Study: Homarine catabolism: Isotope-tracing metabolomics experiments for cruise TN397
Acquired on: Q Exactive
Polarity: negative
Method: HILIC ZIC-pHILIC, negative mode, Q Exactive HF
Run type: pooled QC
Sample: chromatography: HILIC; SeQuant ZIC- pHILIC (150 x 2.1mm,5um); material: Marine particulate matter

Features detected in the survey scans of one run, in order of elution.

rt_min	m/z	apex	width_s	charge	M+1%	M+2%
22.89	151.0505	4.0e4	9	-	-	-
22.92	92.9589	4.5e4	54	-	-	-
22.94	213.0738	1.1e5	10	-	-	-
22.94	214.0807	1.0e5	22	-	-	-
22.94	263.9119	4.9e4	31	-	-	-
22.94	89.0134	4.4e4	12	-	-	-
22.94	215.0096	4.2e4	5	-	-	-
22.94	148.1124	3.9e4	8	-	-	-
22.95	122.0349	1.7e5	6	-	-	-
22.95	138.9135	3.9e4	17	-	-	-
22.97	157.0512	7.0e4	7	-	-	-
22.98	61.0359	1.1e5	31	-	-	-
22.98	187.0620	4.2e4	12	-	-	-
23.02	105.0447	1.4e5	24	-	-	-
23.02	158.0158	4.0e4	34	-	-	-
23.03	61.0368	5.7e4	10	-	-	-
23.06	61.0087	1.0e5	16	-	-	-
23.06	61.0271	7.8e4	11	-	-	-
23.08	120.0193	4.6e4	21	-	-	-
23.08	117.0911	4.5e4	49	-	-	-
23.08	156.9076	4.0e4	25	-	-	-
23.08	250.9220	3.7e4	16	-	-	-
23.09	191.9752	9.8e4	75	-	-	-
23.11	120.9713	4.4e4	17	-	-	-
23.16	61.9982	8.5e4	35	-	-	-
23.19	143.0705	4.8e4	32	-	-	-
23.20	116.0788	4.7e4	22	-	-	-
23.22	113.0234	3.7e4	10	-	-	-
23.23	61.0088	1.0e5	7	-	-	-
23.23	205.1595	3.8e4	13	-	-	-
23.25	61.1154	2.0e5	15	-	-	-
23.25	129.0912	1.2e5	90	-	-	-
23.25	271.9009	4.3e4	7	-	-	-
23.26	214.0807	7.7e4	24	-	-	-
23.26	207.9529	4.6e4	91	-	-	-
23.26	89.0134	4.5e4	5	-	-	-
23.26	168.0409	3.7e4	9	-	-	-
23.28	122.0349	2.7e5	12	-	-	-
23.30	133.9842	2.2e5	62	-	-	-
23.30	61.0086	1.1e5	6	-	-	-
23.30	214.0805	7.9e4	30	-	-	-
23.30	76.9869	6.3e4	10	-	-	-
23.30	208.9496	6.2e4	75	-	-	-
23.33	135.9818	4.3e4	33	-	-	-
23.34	212.2353	4.0e4	22	-	-	-
23.36	211.9124	6.4e4	25	-	-	-
23.36	88.0393	4.2e4	31	-	-	-
23.39	61.0271	9.6e4	17	-	-	-
23.39	133.0591	4.2e4	9	-	-	-
23.40	172.0067	3.8e4	35	-	-	-
23.42	122.0349	3.4e5	9	-	-	-
23.42	105.0447	1.9e5	17	-	-	-
23.44	125.0346	2.0e5	20	-	-	-
23.44	94.9632	9.2e4	38	-	-	-
23.47	122.0238	4.5e4	30	-	-	-
23.47	117.9277	4.3e4	24	-	-	-
23.48	121.0397	1.5e5	22	-	-	-
23.48	61.0087	9.4e4	5	-	-	-
23.48	156.9077	3.7e4	14	-	-	-
23.50	124.0506	1.7e5	23	-	-	-
23.52	98.0236	3.2e5	23	-	-	-
23.52	68.0243	4.5e4	16	-	-	-
23.53	166.9517	4.1e4	13	-	-	-
23.56	61.0048	4.8e4	7	-	-	-
23.56	61.0431	4.2e4	25	-	-	-
23.56	115.0027	4.1e4	6	-	-	-
23.56	61.2216	3.8e4	11	-	-	-
23.58	96.9590	4.0e5	4	-	-	-
23.58	61.0271	8.3e4	22	-	-	-
23.59	90.0086	1.2e5	8	-	-	-
23.59	76.9689	6.2e4	23	-	-	-
23.61	211.9120	4.4e4	9	-	-	-
23.61	61.9695	4.3e4	5	-	-	-
23.63	95.0240	4.3e5	20	-	-	-
23.63	94.9920	2.8e5	55	-	-	-
23.63	99.0553	3.7e4	6	-	-	-
23.66	61.0042	6.7e4	62	-	-	-
23.70	198.0782	4.2e4	12	-	-	-
23.70	165.0775	4.2e4	19	-	-	-
23.73	76.9868	3.4e5	17	-	-	-
23.73	120.0193	1.1e5	16	-	-	-
23.73	133.0591	6.1e4	17	-	-	-
23.73	154.0251	4.2e4	22	-	-	-
23.75	133.9842	2.0e5	28	-	-	-
23.75	135.9818	4.1e4	20	-	-	-
23.75	93.0192	3.7e4	10	-	-	-
23.77	120.9713	5.5e4	23	-	-	-
23.77	142.0614	4.1e4	15	-	-	-
23.78	61.9981	8.5e4	8	-	-	-
23.78	186.0780	4.9e4	20	-	-	-
23.78	152.9828	4.6e4	32	-	-	-
23.80	94.9919	3.0e5	10	-	-	-
23.81	129.0296	1.4e5	30	-	-	-
23.86	80.0242	5.9e4	19	-	-	-
23.87	61.0368	7.2e4	9	-	-	-
23.87	192.0774	4.6e4	15	-	-	-
23.87	147.0556	4.3e4	8	-	-	-
23.91	61.0270	8.3e4	30	-	-	-
23.91	214.0806	7.6e4	28	-	-	-
23.91	228.0698	5.2e4	80	-	-	-
23.91	263.9120	4.2e4	6	-	-	-
23.92	146.0715	6.1e4	60	-	-	-
23.92	83.0320	4.5e4	24	-	-	-
23.92	158.0352	4.2e4	24	-	-	-
23.94	61.0088	1.5e5	18	-	-	-
23.94	199.1700	4.2e4	17	-	-	-
23.95	108.0192	4.0e5	27	-	-	-
23.97	88.0393	5.7e4	34	-	-	-
23.97	93.0447	4.3e4	28	-	-	-
23.98	164.0821	3.7e4	7	-	-	-
24.00	131.9905	7.7e4	12	-	-	-
24.00	68.0242	5.1e4	19	-	-	-
24.00	166.0252	3.9e4	11	-	-	-
24.00	93.0197	3.8e4	18	-	-	-
24.01	113.0346	4.2e5	31	-	-	-
24.01	160.0621	4.7e4	32	-	-	-
24.01	209.0677	4.7e4	17	-	-	-
24.01	227.0576	4.0e4	8	-	-	-
24.03	121.0285	2.4e5	498	-	-	-
24.03	123.0077	3.8e4	9	-	-	-
24.03	212.2358	3.8e4	5	-	-	-
24.04	145.0512	2.4e5	40	-	-	-
24.04	215.0096	4.1e4	6	-	-	-
24.06	108.0385	3.8e4	11	-	-	-
24.08	111.9880	4.4e4	21	-	-	-
24.09	138.9135	5.4e4	42	-	-	-
24.11	121.0285	2.6e5	19	-	-	-
24.12	61.9982	8.8e4	25	-	-	-
24.12	207.0884	4.5e4	7	-	-	-
24.12	165.0299	3.7e4	8	-	-	-
24.14	105.0447	3.7e5	45	-	-	-
24.14	163.0506	4.0e4	39	-	-	-
24.15	61.0088	1.5e5	12	-	-	-
24.17	61.0014	2.0e5	5	-	-	-
24.18	92.9588	5.4e4	19	-	-	-
24.20	96.9763	6.0e4	13	-	-	-
24.21	159.0301	6.1e4	15	-	-	-
24.21	189.0413	5.1e4	19	-	-	-
24.21	147.0556	4.8e4	9	-	-	-
24.21	135.9442	4.7e4	10	-	-	-
24.21	206.0682	4.6e4	7	-	-	-
24.21	96.0318	4.6e4	12	-	-	-
24.21	172.0509	4.6e4	14	-	-	-
24.25	89.0233	2.1e5	104	-	-	-
24.26	165.0775	6.3e4	18	-	-	-
24.26	117.0200	6.1e4	19	-	-	-
24.28	115.0292	4.2e4	15	-	-	-
24.28	111.0077	3.8e4	12	-	-	-
24.29	61.0088	1.5e5	11	-	-	-
24.29	83.0001	6.0e4	18	-	-	-
24.29	156.9423	5.4e4	28	-	-	-
24.29	216.0890	5.1e4	11	-	-	-
24.29	80.0242	4.7e4	15	-	-	-
24.29	221.0679	4.0e4	11	-	-	-
24.31	96.0192	1.0e5	68	-	-	-
24.31	61.0270	7.8e4	19	-	-	-
24.31	94.0399	7.2e4	37	-	-	-
24.31	174.0666	5.7e4	30	-	-	-
24.31	100.9982	4.9e4	17	-	-	-
24.31	127.0391	4.1e4	16	-	-	-
24.31	100.0222	3.8e4	6	-	-	-
24.32	142.0613	5.2e4	22	-	-	-
24.34	165.0299	4.2e4	16	-	-	-
24.34	99.9879	4.1e4	18	-	-	-
24.35	128.0343	1.3e5	33	-	-	-
24.35	68.0242	6.7e4	15	-	-	-
24.35	135.0667	6.2e4	49	-	-	-
24.35	153.0662	4.3e4	21	-	-	-
24.35	207.0884	4.2e4	6	-	-	-
24.35	192.0775	4.0e4	17	-	-	-
24.37	226.8943	4.0e4	7	-	-	-
24.38	61.0016	3.7e5	7	-	-	-
24.38	123.0554	3.0e5	86	-	-	-
24.38	116.0244	1.5e5	66	-	-	-
24.38	157.0512	1.3e5	85	-	-	-
24.38	218.0681	6.7e4	15	-	-	-
24.38	88.0393	6.7e4	42	-	-	-
24.38	93.0447	6.4e4	22	-	-	-
24.38	158.0352	6.3e4	48	-	-	-
24.38	142.0402	5.4e4	7	-	-	-
24.38	90.0185	5.2e4	30	-	-	-
24.38	84.0206	4.8e4	6	-	-	-
24.40	101.0597	2.8e5	132	-	-	-
24.40	61.0367	7.1e4	19	-	-	-
24.40	96.0444	6.3e4	28	-	-	-
24.40	113.0233	6.0e4	49	-	-	-
24.40	169.0611	5.0e4	7	-	-	-
24.42	92.0495	1.8e5	45	-	-	-
24.42	141.0297	1.7e5	41	-	-	-
24.42	120.9713	4.6e4	15	-	-	-
24.43	157.0611	4.7e4	8	-	-	-
24.43	95.0603	4.6e4	7	-	-	-
24.43	61.0431	4.4e4	11	-	-	-
24.45	158.0157	5.1e4	10	-	-	-
24.46	99.0076	8.8e4	39	-	-	-
24.46	217.0727	6.9e4	25	-	-	-
24.46	143.0705	6.4e4	28	-	-	-
24.46	117.0448	4.5e4	15	-	-	-
24.48	87.0076	4.0e5	76	-	-	-
24.48	94.0287	2.9e5	56	-	-	-
